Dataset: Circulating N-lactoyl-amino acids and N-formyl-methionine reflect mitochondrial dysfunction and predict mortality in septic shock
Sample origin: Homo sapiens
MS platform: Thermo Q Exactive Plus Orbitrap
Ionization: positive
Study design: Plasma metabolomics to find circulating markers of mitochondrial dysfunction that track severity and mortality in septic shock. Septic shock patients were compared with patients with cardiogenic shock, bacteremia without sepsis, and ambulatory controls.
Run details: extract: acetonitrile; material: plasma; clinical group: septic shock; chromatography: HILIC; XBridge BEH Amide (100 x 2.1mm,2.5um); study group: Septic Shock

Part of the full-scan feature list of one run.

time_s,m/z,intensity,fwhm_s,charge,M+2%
123,181.037,1.6e5,14,-,-
123,565.363,1.2e5,10,-,-
123,676.547,1.2e5,8,-,-
124,151.097,8.7e5,10,-,-
124,186.126,3.4e5,10,-,-
124,230.186,1.8e5,12,-,-
124,365.253,1.8e5,17,-,-
124,85.028,1.2e5,12,-,-
125,125.107,1.1e6,12,-,-
125,207.110,6.1e5,13,-,-
125,682.226,3.5e5,13,1,-
125,346.118,1.6e5,21,-,-
125,143.023,1.4e5,20,-,-
125,182.129,1.3e5,7,-,-
125,635.249,1.2e5,22,-,-
126,74.096,9.0e5,5,-,-
126,144.079,7.1e5,22,-,-
126,877.301,6.9e5,23,1,-
126,702.291,6.3e5,13,1,-
126,243.182,5.4e5,12,1,-
126,173.129,3.9e5,10,-,-
126,476.307,3.7e5,14,-,-
126,382.280,3.6e5,27,-,-
126,90.912,3.4e5,14,-,-
126,303.217,3.0e5,15,-,-
126,678.208,2.7e5,9,-,-
126,557.129,2.5e5,38,-,-
126,168.065,2.1e5,18,-,-
126,98.060,2.1e5,18,-,-
126,338.253,2.0e5,17,-,-
126,244.191,1.9e5,18,-,-
126,87.026,1.8e5,31,-,-
126,223.084,1.8e5,15,-,-
126,761.220,1.5e5,22,-,-
126,303.121,1.4e5,23,-,-
127,143.078,1.7e6,23,-,-
127,115.087,6.4e5,35,-,-
127,116.071,6.1e5,5,-,-
127,608.385,4.5e5,14,1,-
127,366.264,4.1e5,22,-,-
127,212.118,3.0e5,17,-,-
127,441.078,2.6e5,15,-,-
127,601.113,2.3e5,16,-,-
127,724.272,1.6e5,13,-,-
127,141.066,1.3e5,30,-,-
127,785.493,1.3e5,15,-,-
127,75.263,1.2e5,17,-,-
127,980.395,1.1e5,16,-,-
127,186.087,1.0e5,14,-,-
128,652.411,3.9e5,17,1,-
128,470.331,3.1e5,20,1,-
128,99.044,2.4e5,14,-,-
128,535.609,2.1e5,9,-,-
128,778.228,2.0e5,22,-,-
128,257.070,1.6e5,17,-,-
128,741.467,1.3e5,10,-,-
128,888.461,1.1e5,7,-,-
129,535.164,1.7e6,16,-,-
129,556.126,8.2e5,38,-,-
129,518.140,7.8e5,16,-,-
129,171.076,7.1e5,34,1,-
129,302.215,5.6e5,20,-,-
129,677.205,5.2e5,21,-,-
129,737.222,5.0e5,10,-,-
129,122.060,4.5e5,28,-,-
129,696.438,4.3e5,15,1,-
129,760.218,4.0e5,21,-,-
129,545.343,3.5e5,23,-,-
129,426.306,3.5e5,28,-,-
129,564.359,3.5e5,17,-,-
129,518.119,3.0e5,13,-,-
129,819.376,2.5e5,12,-,-
129,427.063,1.9e5,15,-,-
129,335.222,1.9e5,20,-,-
129,872.542,1.6e5,14,-,-
129,94.065,1.5e5,31,-,-
129,346.286,1.4e5,23,-,-
129,518.234,1.4e5,10,3,-
129,558.383,1.3e5,13,-,-
129,91.023,1.2e5,14,-,-
129,370.735,1.2e5,16,-,-
129,239.048,1.0e5,15,-,-
131,928.334,7.4e5,12,1,-
131,357.236,4.6e5,20,2,-
131,87.055,4.2e5,31,-,-
131,859.427,3.9e5,13,-,-
131,126.066,3.6e5,30,-,-
131,116.054,2.9e5,27,-,-
131,344.270,2.6e5,19,-,-
131,522.171,2.3e5,25,-,-
131,142.032,2.1e5,13,-,-
131,87.044,2.0e5,10,-,-
131,195.113,1.4e5,7,-,-
131,229.155,1.3e5,10,-,-
131,880.589,1.3e5,6,-,-
131,550.385,1.2e5,6,-,-
131,817.304,1.1e5,10,-,-
131,304.067,1.1e5,14,-,-
131,511.359,1.1e5,20,-,-
131,462.202,1.0e5,27,-,-
132,143.085,1.4e6,10,-,-
132,379.249,6.5e5,19,2,-
132,86.060,6.3e5,12,-,-
132,711.266,1.8e5,7,-,-
132,174.055,1.3e5,17,-,-
132,123.047,1.1e5,6,-,-
132,490.317,1.1e5,19,-,-
132,97.076,1.0e5,15,-,-
133,116.071,9.0e5,10,-,-
133,833.411,5.6e5,12,1,-
133,862.289,4.6e5,12,1,18
133,740.463,3.8e5,16,-,-
133,427.079,3.7e5,16,1,-
133,784.489,3.1e5,19,-,-
133,738.225,2.2e5,10,-,-
133,503.296,1.9e5,21,-,-
133,828.515,1.9e5,20,-,-
133,639.243,1.8e5,21,-,-
133,348.722,1.7e5,15,-,-
133,496.302,1.5e5,18,-,-
133,487.200,1.3e5,25,-,-
133,916.567,1.3e5,16,-,-
133,226.082,1.3e5,12,-,-
133,110.060,1.2e5,16,-,-
133,621.233,1.1e5,12,-,-
133,125.000,1.0e5,16,-,-
133,261.123,1.0e5,19,-,-
134,340.248,1.2e6,20,-,-
134,194.104,1.1e6,12,1,-
134,401.262,8.7e5,19,2,-
134,330.264,5.6e5,20,1,-
134,167.074,5.1e5,10,-,-
134,200.128,4.3e5,19,-,-
134,511.327,4.1e5,21,-,-
134,414.171,2.6e5,14,-,-
134,499.348,1.8e5,21,-,-
134,164.074,1.8e5,9,-,-
134,75.055,1.7e5,25,-,-
134,892.299,1.6e5,10,-,-
134,299.196,1.6e5,23,-,-
134,427.147,1.4e5,10,-,-
134,493.194,1.3e5,18,-,-
134,74.468,1.2e5,10,-,-
134,153.002,1.2e5,7,-,-
134,508.339,1.2e5,18,-,-
134,791.345,1.1e5,8,-,-
134,193.122,1.1e5,20,-,-
135,153.071,6.0e5,14,-,-
135,153.059,4.9e5,9,-,-
135,85.028,3.3e5,10,-,-
135,194.092,1.5e5,9,-,-
136,423.275,8.5e5,19,2,-
136,316.229,1.5e5,15,-,-
136,497.147,1.1e5,13,-,-
136,831.394,1.0e5,11,-,-
136,534.165,1.0e5,18,-,-
138,494.324,1.8e6,23,1,-
138,426.087,9.4e5,17,1,-
138,445.288,8.5e5,20,2,-
138,467.301,7.8e5,22,2,-
138,130.159,6.8e5,13,1,-
138,489.314,6.3e5,20,2,-
138,154.063,6.0e5,13,-,-
138,486.197,5.9e5,23,-,-
138,151.097,5.2e5,11,-,-
138,211.108,4.9e5,10,-,-
138,492.191,4.6e5,24,-,-
138,428.069,4.5e5,16,1,-
138,328.248,4.4e5,25,1,-
138,251.128,4.0e5,15,-,-
138,510.355,3.8e5,19,-,-
138,121.028,3.7e5,17,-,-
138,442.353,3.6e5,20,1,-
138,526.292,3.2e5,22,-,-
138,127.087,3.0e5,11,-,-
138,341.252,2.9e5,20,-,-
138,546.354,2.6e5,21,-,-
138,785.353,2.5e5,9,1,-
138,168.123,2.4e5,8,-,-
138,658.287,2.2e5,20,1,-
138,133.086,1.9e5,9,-,-
138,533.842,1.7e5,19,-,-
138,333.144,1.7e5,23,-,-
138,445.222,1.6e5,23,-,-
138,429.212,1.5e5,21,-,-
138,434.239,1.5e5,23,-,-
138,440.337,1.5e5,26,-,-
138,323.042,1.5e5,24,-,-
138,386.181,1.4e5,23,-,-
138,104.107,1.3e5,15,-,-
138,362.181,1.2e5,19,-,-
138,316.233,1.1e5,14,-,-
138,410.290,1.0e5,29,-,-
139,468.308,5.4e5,22,-,-
139,196.060,4.6e5,17,-,-
139,508.376,3.7e5,21,1,-
139,108.044,3.3e5,12,-,-
139,511.829,2.0e5,22,-,-
139,123.092,2.0e5,12,-,-
139,297.181,2.0e5,21,-,-
139,327.216,1.4e5,19,-,-
139,127.050,1.0e5,9,-,-
140,173.078,7.8e5,11,-,-
140,124.076,5.1e5,13,-,-
140,261.065,3.7e5,16,-,-
140,389.153,3.1e5,14,-,-
140,169.097,2.1e5,16,-,-
140,153.003,1.3e5,7,-,-
141,542.322,2.4e5,14,-,-
141,447.066,1.1e5,9,-,-
142,177.066,1.1e6,11,1,-
142,129.066,8.8e5,12,-,-
142,259.177,6.7e5,11,1,-
142,432.223,2.6e5,20,-,-
142,276.199,1.9e5,21,-,-
142,246.181,1.8e5,11,-,-
142,457.089,1.6e5,18,-,-
142,244.058,1.5e5,38,-,-
142,415.325,1.4e5,18,-,-
142,554.393,1.3e5,8,-,-
142,257.157,1.3e5,14,-,-
142,92.049,1.1e5,11,-,-
143,151.062,1.4e6,9,1,-
143,518.322,1.3e6,12,1,-
143,478.293,9.1e5,21,1,-
143,454.293,8.2e5,22,1,-
143,238.107,8.1e5,18,1,-
143,480.309,6.4e5,24,1,-
143,502.292,5.4e5,21,-,-
143,241.093,5.0e5,11,-,-
143,221.170,4.9e5,17,2,-
143,338.232,4.4e5,23,1,-
143,223.105,4.3e5,12,-,-
143,194.081,3.9e5,13,-,-
143,412.305,3.9e5,28,1,-
143,534.295,2.6e5,8,-,-
143,251.048,2.6e5,14,-,-
143,416.337,2.4e5,24,-,-
143,551.191,2.3e5,25,-,-
143,441.331,2.1e5,14,-,-
143,362.253,1.8e5,19,-,-
143,191.022,1.8e5,9,-,-
143,450.177,1.8e5,15,-,-
143,141.102,1.6e5,11,-,-
143,339.134,1.5e5,11,-,-
143,182.027,1.5e5,13,-,-
143,416.316,1.4e5,15,-,-
143,527.296,1.4e5,15,-,-
143,119.086,1.3e5,15,-,-
143,408.223,1.2e5,28,-,-
143,360.165,1.1e5,17,-,-
145,482.324,1.1e6,20,1,-
145,482.360,3.5e5,21,1,23
145,148.097,2.2e5,10,-,-
145,242.048,2.0e5,14,-,-
145,120.081,1.6e5,21,-,-
145,239.164,1.4e5,21,-,-
145,328.175,1.1e5,18,-,-
145,495.222,1.1e5,17,-,-
146,251.077,1.3e6,10,1,-
146,137.046,1.1e6,10,-,-
146,375.137,9.3e5,14,1,-
146,274.183,8.8e5,17,1,-
146,269.059,7.5e5,15,1,-
146,168.113,6.6e5,11,1,-
146,311.070,5.3e5,14,1,-
146,313.085,4.9e5,12,1,-
146,414.321,4.0e5,25,-,-
146,160.097,3.3e5,8,-,-
146,333.051,3.0e5,8,-,-
146,533.341,2.9e5,15,-,-
146,285.181,2.3e5,18,-,-
146,361.121,2.3e5,10,-,-
146,253.143,2.2e5,11,-,-
146,346.074,2.1e5,20,-,-
146,376.085,2.0e5,18,-,-
146,282.145,2.0e5,17,-,-
146,491.152,2.0e5,12,-,-
146,177.112,1.9e5,13,-,-
146,408.132,1.5e5,19,-,-
146,157.097,1.4e5,14,-,-
146,469.312,1.3e5,20,-,-
146,104.992,1.3e5,12,-,-
146,134.081,1.3e5,10,-,-
146,176.071,1.2e5,14,-,-
146,577.367,1.2e5,19,2,-
146,401.153,1.2e5,24,-,-
146,235.169,1.2e5,17,-,-
146,449.196,1.1e5,12,-,-
147,350.117,1.2e6,21,1,-
147,277.118,6.9e5,22,-,-
147,273.059,3.6e5,11,-,-
147,112.051,3.0e5,7,-,-
147,270.043,3.0e5,18,-,-
147,95.024,2.9e5,8,-,-
147,335.067,2.7e5,10,-,-
147,331.111,2.4e5,14,-,-
147,555.353,2.0e5,20,2,-
147,131.049,1.9e5,19,-,-
147,289.033,1.5e5,11,-,-
147,206.081,1.4e5,19,-,-
147,372.099,1.2e5,21,-,-
147,453.175,1.1e5,27,-,-
147,446.238,1.1e5,19,-,-
147,500.275,1.1e5,12,-,-
147,476.276,1.1e5,14,-,-
147,421.118,9.9e4,13,-,-
148,145.097,5.3e5,10,-,-
148,109.032,2.2e5,7,-,-
148,471.186,1.4e5,31,-,-
148,128.071,1.3e5,13,-,-
148,443.161,1.3e5,17,-,-
149,391.163,6.6e5,18,1,28
149,167.056,1.5e5,10,-,-
149,129.102,1.2e5,8,-,-
151,278.121,1.0e5,20,-,-
153,167.079,5.6e5,8,-,-
153,208.097,1.3e5,49,-,-
157,102.066,5.4e5,11,-,-
157,132.081,4.7e5,4,-,-
157,430.128,1.6e5,10,-,-
157,155.154,1.2e5,13,-,-
157,493.117,1.1e5,17,-,-
157,188.014,1.1e5,8,-,-
158,386.290,1.7e6,29,1,-
158,172.040,1.6e6,9,1,5
158,356.243,1.6e6,19,1,-
158,302.233,1.3e6,19,1,-
158,118.065,8.5e5,5,-,-
158,384.274,7.9e5,27,1,-
158,388.306,6.9e5,14,1,-
158,336.217,4.6e5,18,1,-
158,144.081,3.6e5,5,-,-
158,477.143,3.5e5,20,-,-
158,701.261,3.3e5,7,1,38
158,113.071,2.8e5,17,-,-
158,638.262,2.2e5,13,1,-
158,172.097,2.2e5,26,-,-
158,165.063,1.8e5,13,-,-
158,550.171,1.5e5,10,-,-
158,132.048,1.5e5,12,-,-
158,299.100,1.1e5,18,-,-
158,591.227,1.1e5,7,-,-
158,489.216,1.0e5,31,-,-
158,108.048,1.0e5,9,-,-
158,360.264,9.9e4,24,-,-
159,493.169,7.1e5,19,-,-
159,330.227,5.3e5,17,-,-
159,533.325,2.9e5,24,-,-
159,596.217,2.8e5,12,1,-
159,208.154,2.3e5,10,-,-
159,723.243,2.3e5,7,1,33
159,307.140,2.1e5,10,-,-
159,399.127,1.6e5,20,-,-
159,479.140,1.6e5,17,-,-
159,414.053,1.5e5,16,-,-
159,786.251,1.3e5,19,-,-
159,529.098,1.3e5,22,-,-
159,451.194,1.2e5,12,-,-
159,201.123,1.1e5,16,-,-
160,273.181,2.2e5,28,-,-
160,98.060,2.1e5,13,-,-
160,737.242,1.2e5,21,-,-
161,142.061,1.3e6,3,-,-
161,199.083,5.3e5,12,-,-
161,367.209,2.4e5,20,1,-
161,362.171,1.9e5,12,-,-
161,90.037,1.7e5,12,-,-
161,234.043,1.3e5,13,-,-
161,167.034,1.3e5,33,-,-
161,234.116,1.1e5,22,-,-
161,202.099,1.0e5,10,-,-
162,180.088,7.1e5,12,-,-
162,160.043,6.5e5,26,-,-
162,210.076,5.6e5,23,1,-
162,196.083,4.9e5,12,-,-
162,144.081,4.3e5,5,-,-
162,488.213,3.9e5,31,-,-
162,211.119,3.2e5,12,-,-
162,248.097,2.2e5,8,-,-
162,564.153,2.1e5,28,1,-
162,248.123,2.0e5,19,-,-
162,494.172,1.9e5,23,-,-
162,382.259,1.7e5,23,-,-
162,287.069,1.6e5,26,-,-
162,310.129,1.6e5,20,-,-
162,460.177,1.6e5,13,-,-
162,442.183,1.3e5,12,-,-
164,139.050,4.5e5,10,-,-
164,528.095,4.4e5,26,-,-
164,504.319,4.4e5,15,2,-
164,736.239,3.7e5,21,-,-
164,759.224,2.5e5,22,-,-
164,482.306,2.4e5,15,2,-
164,114.037,2.1e5,23,-,-
164,295.163,2.0e5,15,-,-
164,99.055,1.8e5,43,-,-
164,204.123,1.6e5,24,-,-
164,230.095,1.5e5,22,-,-
164,231.104,1.4e5,23,-,-
